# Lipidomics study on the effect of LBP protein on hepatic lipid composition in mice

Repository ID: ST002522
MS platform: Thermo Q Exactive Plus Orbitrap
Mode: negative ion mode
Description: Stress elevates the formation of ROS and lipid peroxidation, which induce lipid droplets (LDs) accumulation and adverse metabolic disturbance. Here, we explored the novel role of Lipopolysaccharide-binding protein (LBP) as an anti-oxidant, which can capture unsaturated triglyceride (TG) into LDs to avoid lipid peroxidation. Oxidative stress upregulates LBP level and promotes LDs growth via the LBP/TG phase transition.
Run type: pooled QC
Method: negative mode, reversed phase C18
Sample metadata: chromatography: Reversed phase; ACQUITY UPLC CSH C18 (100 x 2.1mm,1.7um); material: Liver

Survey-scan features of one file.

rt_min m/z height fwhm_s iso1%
10.50 739.512 3.7e5 12 -
10.50 722.514 3.0e5 19 -
10.50 686.574 2.1e5 7 -
10.50 844.548 2.0e5 7 54
10.50 601.516 1.4e5 12 -
10.50 491.359 1.4e5 36 -
10.50 858.527 1.2e5 19 -
10.50 480.310 1.1e5 12 -
10.50 227.128 1.0e5 39 -
10.52 826.561 9.0e5 64 -
10.52 850.560 6.8e5 70 -
10.52 762.545 3.2e5 7 -
10.52 763.548 2.6e5 5 -
10.52 574.498 2.6e5 5 -
10.52 814.598 2.5e5 8 -
10.52 922.581 1.2e5 22 73
10.52 730.577 9.9e4 15 -
10.52 280.236 7.6e4 23 -
10.54 892.481 4.3e5 5 54
10.54 810.600 4.0e5 8 37
10.54 1537.106 2.3e5 5 -
10.54 1560.098 2.3e5 7 92
10.54 928.531 1.6e5 5 -
10.54 693.513 1.5e5 8 -
10.56 674.513 8.2e5 7 43
10.56 626.537 4.2e5 5 46
10.56 1586.114 4.0e5 5 91
10.56 932.641 1.4e5 5 -
10.56 211.152 1.1e5 7 -
10.58 779.573 7.3e5 20 -
10.58 1562.116 3.5e5 7 119
10.58 301.166 2.0e5 8 -
10.61 906.624 1.3e6 7 57
10.61 868.481 3.3e5 5 42
10.61 950.611 3.3e5 7 64
10.61 1538.113 2.4e5 10 -
10.61 904.530 2.0e5 4 -
10.61 738.545 1.5e5 15 -
10.61 1456.886 1.3e5 6 -
10.61 220.656 1.1e5 5 -
10.61 822.602 8.3e4 8 -
10.61 1604.160 7.5e4 7 -
10.63 622.542 8.0e5 7 38
10.63 926.613 2.5e5 6 -
10.63 892.644 2.0e5 5 -
10.63 612.513 1.5e5 8 -
10.63 747.558 1.4e5 8 -
10.65 805.581 8.6e5 22 -
10.65 786.610 3.5e5 7 57
10.65 1520.105 2.9e5 7 78
10.65 301.224 2.2e5 7 -
10.65 937.479 1.6e5 5 -
10.65 1544.101 1.5e5 5 105
10.65 1518.087 1.4e5 5 77
10.65 561.490 1.0e5 5 -
10.65 798.528 9.0e4 6 -
10.65 1184.724 9.0e4 20 -
10.65 800.454 7.4e4 7 -
10.68 850.469 6.7e5 5 66
10.68 1502.097 5.8e5 5 100
10.68 740.606 3.3e5 7 -
10.68 1528.117 1.7e5 9 -
10.68 886.516 1.6e5 7 -
10.68 1550.116 1.6e5 5 -
10.68 648.558 1.4e5 7 -
10.68 521.494 1.4e5 11 -
10.68 232.931 1.1e5 38 -
10.68 782.499 8.7e4 24 -
10.70 816.613 1.3e6 8 52
10.70 1159.720 9.8e5 20 -
10.70 848.543 7.1e5 7 51
10.70 908.638 4.4e5 14 -
10.70 676.547 2.9e5 4 45
10.70 800.550 2.7e5 8 -
10.70 844.549 2.7e5 7 72
10.70 1210.739 1.9e5 18 -
10.70 229.144 7.6e4 31 -
10.72 629.481 2.0e5 5 -
10.72 910.645 8.8e4 5 -
10.72 870.549 7.4e4 7 -
10.74 1512.136 1.2e5 8 103
10.77 874.580 1.2e6 7 54
10.77 1160.723 5.8e5 28 43
10.77 201.648 4.2e5 7 -
10.77 201.899 2.0e5 7 -
10.77 201.654 1.8e5 7 -
10.77 703.509 1.7e5 14 -
10.77 1539.150 8.0e4 8 -
10.79 988.695 4.9e5 7 57
10.79 897.632 3.9e5 7 59
10.79 894.623 3.0e5 5 58
10.79 746.572 2.6e5 7 -
10.79 1594.199 2.0e5 8 145
10.79 651.476 1.8e5 5 -
10.79 715.424 1.7e5 5 -
10.79 769.624 1.5e5 5 -
10.79 713.536 1.5e5 16 -
10.79 207.411 1.4e5 5 -
10.81 962.680 1.2e6 5 47
10.81 871.619 9.5e5 7 59
10.81 467.411 5.6e5 11 -
10.81 743.604 5.3e5 7 33
10.81 704.515 4.1e5 7 -
10.81 200.907 3.3e5 7 -
10.81 661.506 2.8e5 7 33
10.81 654.500 2.5e5 8 -
10.81 201.158 1.6e5 5 -
10.81 200.913 1.4e5 7 -
10.81 1617.254 1.2e5 5 -
10.81 864.620 1.0e5 9 -
10.81 239.129 8.1e4 19 -
10.83 655.497 1.2e6 7 39
10.83 870.623 5.2e5 7 -
10.83 687.521 5.1e5 5 37
10.83 1591.240 4.6e5 7 102
10.83 677.493 3.9e5 5 62
10.83 746.513 1.0e5 13 -
10.86 1620.214 1.4e6 7 92
10.86 208.152 1.2e6 8 -
10.86 772.587 7.2e5 8 55
10.86 208.403 6.1e5 8 -
10.86 208.158 5.0e5 8 19
10.86 822.579 4.1e5 9 61
10.86 833.704 3.5e5 7 -
10.86 986.169 1.9e5 5 65
10.86 723.594 1.7e5 5 -
10.86 968.584 1.6e5 16 67
10.86 1540.167 1.5e5 7 -
10.86 849.599 1.3e5 11 85
10.86 946.585 1.0e5 7 -
10.86 211.134 7.7e4 23 -
10.88 788.561 1.0e6 7 49
10.88 833.518 3.1e5 10 -
10.88 208.409 2.3e5 9 -
10.88 866.627 1.7e5 8 -
10.88 208.654 1.5e5 9 -
10.88 824.543 1.2e5 22 -
10.90 908.640 7.2e5 8 64
10.90 598.543 6.0e5 5 44
10.90 1582.180 4.8e5 5 121
10.90 1014.713 4.7e5 7 65
10.90 1643.271 4.5e5 7 101
10.90 803.579 3.6e5 8 -
10.90 876.595 3.3e5 5 -
10.90 568.532 1.5e5 9 -
10.90 468.414 1.5e5 12 -
10.90 296.686 8.5e4 19 -
10.92 862.558 9.5e5 8 49
10.92 614.519 5.9e5 5 33
10.92 816.620 5.4e5 7 70
10.92 213.915 4.3e5 7 -
10.92 795.641 4.3e5 5 60
10.92 1605.231 3.8e5 5 77
10.92 894.497 3.3e5 7 37
10.92 214.166 2.4e5 7 -
10.92 213.922 1.8e5 6 -
10.92 213.113 1.4e5 39 -
10.92 861.671 1.3e5 6 -
10.92 214.172 1.1e5 7 -
10.92 296.435 9.5e4 20 -
10.95 923.648 1.1e6 8 55
10.97 1189.748 1.3e5 20 -
10.99 926.611 4.2e5 8 -
10.99 722.551 4.0e5 7 58
10.99 897.632 3.1e5 7 -
10.99 876.627 2.9e5 5 -
10.99 687.470 2.7e5 8 44
10.99 214.656 9.8e4 5 -
11.02 740.606 6.8e5 5 -
11.02 760.564 3.9e5 5 -
11.02 769.380 2.0e5 7 -
11.02 452.278 1.6e5 20 -
11.02 768.383 1.2e5 5 -
11.02 524.278 9.5e4 15 -
11.02 829.577 8.9e4 11 -
11.04 888.617 1.0e6 5 122
11.04 714.509 6.2e5 14 -
11.04 868.648 5.9e5 8 48
11.04 823.589 5.1e5 9 56
11.04 235.926 5.0e5 12 -
11.04 716.524 3.8e5 13 -
11.04 740.523 3.6e5 16 -
11.04 642.568 3.1e5 13 -
11.04 299.919 1.7e5 20 -
11.06 592.366 1.2e6 10 70
11.06 890.628 1.2e6 6 42
11.06 691.426 1.1e6 8 50
11.06 1207.718 1.1e6 12 67
11.06 709.458 9.7e5 6 -
11.06 738.509 9.1e5 16 48
11.06 1138.068 8.6e5 4 -
11.06 249.978 6.7e5 13 -
11.06 708.615 5.5e5 8 -
11.06 790.576 5.3e5 6 54
11.06 782.430 3.8e5 5 -
11.06 715.578 3.8e5 6 -
11.06 851.564 3.7e5 28 -
11.06 971.662 3.0e5 6 -
11.06 722.514 2.9e5 13 -
11.06 652.554 2.9e5 6 -
11.06 646.461 2.9e5 5 -
11.06 997.696 2.7e5 13 101
11.06 480.309 2.6e5 14 -
11.06 301.226 2.4e5 28 -
11.06 986.671 2.2e5 23 -
11.06 858.527 1.6e5 17 -
11.06 387.114 1.6e5 12 -
11.08 724.519 1.2e6 5 55
11.08 884.639 1.0e6 8 44
11.08 649.554 8.7e5 6 37
11.08 301.218 6.3e5 8 -
11.08 875.137 4.9e5 5 -
11.08 635.542 3.8e5 6 -
11.08 618.526 3.3e5 5 -
11.08 644.461 3.0e5 6 -
11.08 844.547 2.9e5 5 -
11.08 1237.050 2.3e5 5 -
11.08 1275.704 2.3e5 9 -
11.08 886.556 2.2e5 21 -
11.08 277.144 1.5e5 6 -
11.08 311.202 1.5e5 25 -
11.08 285.207 1.4e5 16 -
11.08 304.236 1.4e5 16 -
11.08 299.259 1.4e5 28 -
11.08 311.169 1.3e5 16 -
11.08 1151.734 1.3e5 8 -
11.10 999.181 2.1e5 6 60
11.10 478.295 1.3e5 17 -
11.12 901.627 1.3e6 8 107
11.12 688.589 5.3e5 5 -
11.12 786.528 4.6e5 10 80
11.12 808.443 2.8e5 5 -
11.12 266.151 2.2e5 20 -
11.12 605.374 2.2e5 8 -
11.12 1210.885 2.2e5 5 -
11.12 914.635 1.9e5 6 127
11.12 741.528 1.9e5 13 -
11.12 1235.747 1.7e5 40 -
11.12 248.961 1.6e5 12 -
11.12 242.943 1.4e5 10 -
11.14 782.570 1.1e6 7 53
11.14 767.605 8.9e5 7 50
11.14 855.596 5.1e5 47 -
11.14 812.582 3.5e5 5 78
11.14 765.526 2.9e5 16 -
11.14 688.530 2.6e5 4 -
11.14 1336.034 2.0e5 7 -
11.14 717.527 1.2e5 8 -
11.17 208.064 1.2e6 18 -
11.17 825.604 1.1e6 5 43
11.17 1211.751 6.2e5 31 76
11.17 760.565 2.4e5 4 -
11.17 694.599 1.6e5 5 -
11.17 686.575 1.3e5 7 -
11.17 339.200 1.2e5 16 -
11.17 820.550 1.2e5 7 -
11.17 377.273 7.6e4 19 -
11.19 826.644 1.1e6 7 56
11.19 816.613 5.4e5 7 -
11.19 1310.101 3.9e5 5 71
11.19 281.248 2.6e5 129 -
11.19 793.397 1.8e5 7 61
11.19 328.236 8.6e4 42 -
11.19 261.134 8.5e4 44 -
11.21 717.441 1.4e6 9 63
11.21 714.545 7.2e5 8 41
11.21 880.529 5.9e5 8 41
11.21 1490.118 3.6e5 5 -
11.21 1501.187 3.5e5 4 49
11.21 844.481 2.9e5 7 48
11.21 590.553 2.5e5 7 -
11.21 1362.129 2.1e5 5 -
11.21 948.518 1.7e5 7 -
11.21 692.427 1.7e5 5 -
11.21 828.518 1.6e5 8 80
11.21 888.574 1.5e5 7 -
11.21 741.595 9.8e4 8 -
11.21 229.144 8.8e4 42 -
11.21 951.698 8.7e4 8 -
11.21 846.560 7.8e4 11 -
11.23 817.612 7.9e5 7 52
11.23 629.530 4.8e5 7 -
11.23 868.610 4.0e5 5 -
11.23 698.550 2.7e5 7 -
11.23 704.546 2.2e5 5 -
11.23 390.870 2.1e5 28 34
11.23 832.659 2.1e5 7 -
11.23 918.661 1.6e5 7 -
11.23 616.568 1.5e5 7 -
11.23 807.594 1.5e5 8 -
11.23 481.426 1.5e5 8 -
11.23 914.606 1.3e5 8 55
11.23 731.529 1.3e5 7 -
11.23 491.360 1.2e5 44 -
11.23 658.546 1.1e5 7 -
11.23 804.633 9.1e4 5 -
11.23 280.236 8.8e4 40 -
11.23 699.496 7.7e4 9 -
11.25 679.563 1.1e6 12 -
11.25 805.644 1.0e6 5 48
11.25 779.580 9.8e5 8 19
11.25 862.559 9.1e5 5 55
11.25 1175.291 7.7e5 5 53
11.25 1173.291 5.5e5 5 112
11.25 703.508 4.5e5 7 62
11.25 223.028 3.7e5 5 -
11.25 239.059 3.4e5 4 -
11.25 313.078 1.7e5 4 -
11.25 930.547 1.6e5 5 -
11.25 679.511 1.5e5 4 -
11.25 232.931 1.2e5 44 -
11.25 713.537 1.1e5 6 -
11.25 309.173 1.0e5 8 -
11.25 227.129 9.0e4 44 -
11.25 731.565 8.3e4 8 -
11.25 743.457 8.0e4 14 -
11.28 906.635 1.3e6 7 61
11.28 892.644 8.7e5 8 57
11.28 757.544 4.7e5 6 45
11.28 730.529 1.4e5 11 -
11.28 785.579 8.0e4 6 -
11.30 868.647 2.1e5 13 -
11.30 1550.892 1.6e5 6 85
11.32 842.629 1.0e6 7 -
11.32 1127.733 5.7e5 7 85
11.32 869.649 5.0e5 7 42
11.32 838.559 3.6e5 21 52
11.32 1002.710 1.9e5 6 51
11.35 705.579 1.1e6 6 45
11.35 911.649 1.0e6 7 56
11.35 857.675 9.9e5 7 52
11.35 680.562 6.7e5 14 40
11.35 756.578 5.8e5 7 58
11.35 820.606 5.1e5 6 42
11.35 1034.738 4.3e5 6 57
11.35 920.644 3.1e5 7 54
11.35 979.636 1.9e5 7 56
11.35 783.636 1.8e5 7 70
11.35 210.915 1.7e5 7 -
11.35 642.584 1.4e5 7 56
11.35 211.166 1.0e5 6 -
11.35 835.628 9.0e4 10 -
11.35 1467.916 9.0e4 6 -
11.37 826.642 5.3e5 7 54
11.37 976.695 4.4e5 6 67
11.37 727.600 2.4e5 6 45
11.37 736.565 1.7e5 6 -
11.37 689.537 1.0e5 11 -
11.39 733.544 6.8e5 8 56
11.39 732.551 1.9e5 13 -
11.39 807.617 1.5e5 6 -
11.39 1008.722 1.5e5 8 -
11.39 917.659 1.2e5 7 -
11.39 798.594 9.3e4 8 -
11.42 885.634 1.0e6 7 54
11.42 866.628 6.2e5 7 49
11.42 884.639 4.5e5 10 -
11.42 669.513 2.9e5 7 43
11.42 953.621 2.1e5 7 50
11.42 757.623 2.0e5 7 31
11.42 766.575 1.9e5 7 44
11.42 761.595 1.8e5 6 50
11.42 204.411 1.4e5 7 -
11.42 1279.825 1.2e5 6 -
11.42 204.662 7.4e4 6 -
11.44 870.564 7.3e5 7 56
11.44 1263.831 4.0e5 7 69
11.44 481.426 3.1e5 7 39
11.44 938.552 1.5e5 8 53
11.44 200.644 1.4e5 6 -
11.44 200.895 7.5e4 6 -
11.46 846.564 8.3e5 7 49
11.46 910.656 5.5e5 7 -
11.46 808.585 4.5e5 7 39
11.46 1219.805 3.9e5 7 72
11.46 914.552 2.2e5 7 32
11.46 787.608 1.2e5 7 -
11.46 740.561 1.1e5 10 45
11.46 896.637 1.0e5 6 -
11.49 629.548 1.3e6 7 45
11.49 680.543 1.1e6 6 46
11.49 726.535 9.9e5 7 58
11.49 624.558 7.7e5 6 46
11.49 609.558 6.6e5 6 -
11.49 869.679 3.0e5 6 56
11.49 614.530 2.4e5 6 -
11.49 599.529 1.5e5 4 -
11.49 566.552 1.5e5 6 -
11.49 873.674 1.2e5 11 71
11.49 641.550 1.1e5 6 -
11.51 752.561 7.9e5 7 49
11.51 1161.735 4.2e5 34 61
11.51 860.600 1.6e5 8 54
11.51 495.314 7.4e4 6 -
11.53 1193.790 4.2e5 6 72
11.53 847.662 1.5e5 8 57
11.53 755.568 1.5e5 8 -
11.56 888.679 1.4e5 6 -
11.56 759.576 8.0e4 14 -
11.58 708.615 9.3e5 6 54
